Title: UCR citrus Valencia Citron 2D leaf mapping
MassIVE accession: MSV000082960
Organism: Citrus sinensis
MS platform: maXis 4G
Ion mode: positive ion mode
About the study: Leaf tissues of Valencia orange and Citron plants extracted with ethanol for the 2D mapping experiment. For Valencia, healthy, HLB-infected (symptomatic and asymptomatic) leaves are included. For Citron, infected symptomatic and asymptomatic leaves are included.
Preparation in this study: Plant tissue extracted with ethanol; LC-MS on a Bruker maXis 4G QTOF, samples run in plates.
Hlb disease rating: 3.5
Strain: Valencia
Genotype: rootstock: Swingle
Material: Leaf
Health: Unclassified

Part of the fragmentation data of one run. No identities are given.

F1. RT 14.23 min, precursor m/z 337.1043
80.947, 16
134.020, 8
142.155, 9
167.921, 10
190.897, 6
197.076, 7
250.919, 7
293.996, 10
335.180, 11
337.104, 100

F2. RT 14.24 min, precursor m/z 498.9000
90.977, 15
107.962, 13
158.962, 100
226.951, 83
282.796, 11
362.934, 21
433.025, 13
439.359, 11
457.271, 13
481.901, 11

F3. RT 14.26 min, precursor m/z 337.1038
80.946, 9
90.973, 8
135.003, 10
140.067, 7
167.926, 11
179.087, 8
184.865, 17
268.851, 11
274.164, 10
337.105, 100

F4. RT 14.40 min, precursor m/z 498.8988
90.975, 60
95.085, 12
158.965, 67
184.888, 13
224.883, 12
226.951, 100
287.050, 12
298.861, 19
362.930, 24
496.505, 18

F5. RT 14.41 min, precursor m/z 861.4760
158.960, 2
270.987, 6
329.029, 5
583.253, 9
584.257, 3
585.272, 3
605.235, 14
606.248, 4
692.862, 3
861.477, 100

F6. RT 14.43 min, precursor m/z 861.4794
226.951, 3
270.985, 7
301.209, 3
323.201, 4
329.031, 10
583.247, 9
584.253, 2
605.240, 9
606.239, 3
861.481, 100

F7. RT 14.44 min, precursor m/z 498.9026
90.976, 31
107.967, 15
158.964, 100
226.953, 75
252.873, 14
302.827, 12
362.926, 28
430.907, 27
495.567, 17
496.987, 12

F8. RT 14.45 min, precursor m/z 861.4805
216.920, 4
226.951, 4
270.988, 7
301.214, 3
329.028, 8
583.253, 9
584.253, 3
605.237, 17
606.242, 4
861.478, 100

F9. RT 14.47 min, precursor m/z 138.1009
83.048, 8
97.076, 7
99.071, 7
120.082, 5
138.101, 100

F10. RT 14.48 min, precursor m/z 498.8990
90.977, 37
158.962, 32
206.896, 7
216.922, 13
226.951, 100
252.878, 8
264.032, 8
294.941, 15
362.929, 22
430.911, 11

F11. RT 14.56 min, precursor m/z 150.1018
80.949, 11
81.046, 13
82.945, 8
108.080, 9
123.096, 11
124.085, 8
150.104, 100

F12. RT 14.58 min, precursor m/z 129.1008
85.038, 5
87.091, 24
104.951, 8
118.960, 6
129.101, 100

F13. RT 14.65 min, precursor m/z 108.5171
78.109, 9
85.006, 9
85.945, 6
87.004, 24
89.003, 7
96.008, 9
97.009, 22
98.012, 100
99.944, 5
106.015, 37

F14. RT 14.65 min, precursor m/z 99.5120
88.004, 16
89.000, 12
97.009, 100
98.007, 13

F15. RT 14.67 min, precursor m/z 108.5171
77.997, 10
86.008, 7
87.004, 67
88.003, 8
96.009, 17
97.011, 11
98.013, 100
99.010, 8
105.014, 9
106.013, 11

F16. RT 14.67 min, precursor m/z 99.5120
87.003, 7
88.005, 34
96.008, 5
97.009, 100
98.006, 15

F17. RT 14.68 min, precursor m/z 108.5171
77.998, 16
86.004, 12
87.003, 100
95.010, 6
96.009, 68
97.011, 5
98.012, 34
104.016, 6
104.035, 11
105.016, 13

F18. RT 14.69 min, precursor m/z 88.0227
77.378, 47
86.007, 57
86.505, 52
88.021, 100

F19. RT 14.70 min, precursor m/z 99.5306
79.023, 7
80.992, 7
87.005, 51
88.002, 42
88.024, 21
96.008, 69
97.008, 100
97.027, 18
97.090, 5
98.006, 5

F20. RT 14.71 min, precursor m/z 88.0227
77.995, 97
86.007, 100

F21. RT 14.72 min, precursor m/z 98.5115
79.021, 5
86.003, 6
87.004, 100
90.944, 5
95.010, 9
96.009, 97
97.009, 29

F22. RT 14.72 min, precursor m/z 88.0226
77.999, 100

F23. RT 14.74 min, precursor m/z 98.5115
77.998, 13
87.004, 99
96.009, 100
97.009, 8

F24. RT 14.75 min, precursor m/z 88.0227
77.021, 17
77.975, 19
77.998, 100
85.007, 15
86.006, 95

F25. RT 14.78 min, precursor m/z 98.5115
77.999, 4
87.004, 86
90.946, 11
96.009, 100
97.008, 7

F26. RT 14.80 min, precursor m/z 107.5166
76.999, 11
86.006, 100
86.986, 29
87.004, 46
93.019, 17
95.013, 66
96.004, 15
97.029, 13
104.016, 29
104.035, 11

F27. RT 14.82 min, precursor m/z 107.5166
78.996, 12
85.943, 11
86.006, 100
88.951, 25
90.946, 12
95.012, 93
96.008, 14

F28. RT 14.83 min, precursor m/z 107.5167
78.996, 21
86.005, 100
87.004, 29
88.951, 21
95.010, 50
96.008, 19
97.005, 11
97.951, 10
104.008, 9

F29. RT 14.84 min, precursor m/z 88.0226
76.025, 17
77.997, 21
86.006, 100

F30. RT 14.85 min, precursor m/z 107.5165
86.007, 100
87.006, 12
92.947, 7
95.013, 29
96.007, 14
97.006, 18
97.892, 8
98.011, 27
100.936, 12
104.017, 22

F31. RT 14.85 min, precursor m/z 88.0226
77.998, 100
81.931, 56
86.006, 68
86.111, 32

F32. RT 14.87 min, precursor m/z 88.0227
86.007, 100

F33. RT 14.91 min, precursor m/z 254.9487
90.947, 15
169.930, 25
204.933, 15
207.933, 15
213.922, 95
231.888, 14
231.930, 100
234.949, 37
236.935, 25
254.946, 30

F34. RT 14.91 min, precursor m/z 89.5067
86.007, 7
87.004, 100

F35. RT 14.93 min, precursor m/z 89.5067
77.999, 6
87.003, 100

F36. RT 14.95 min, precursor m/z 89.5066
77.999, 5
87.003, 100

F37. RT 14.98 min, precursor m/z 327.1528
185.055, 41
227.065, 77
241.049, 63
245.887, 56
255.058, 42
263.906, 100
264.884, 49
271.096, 40
281.916, 43
282.930, 58

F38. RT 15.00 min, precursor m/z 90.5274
86.007, 21
87.003, 100
88.023, 27

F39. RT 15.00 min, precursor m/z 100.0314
77.998, 9
87.004, 100
88.003, 10
88.022, 5
90.947, 13
96.009, 46
97.009, 11

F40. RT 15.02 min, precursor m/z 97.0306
74.937, 4
77.999, 5
86.006, 8
87.004, 100
90.946, 14
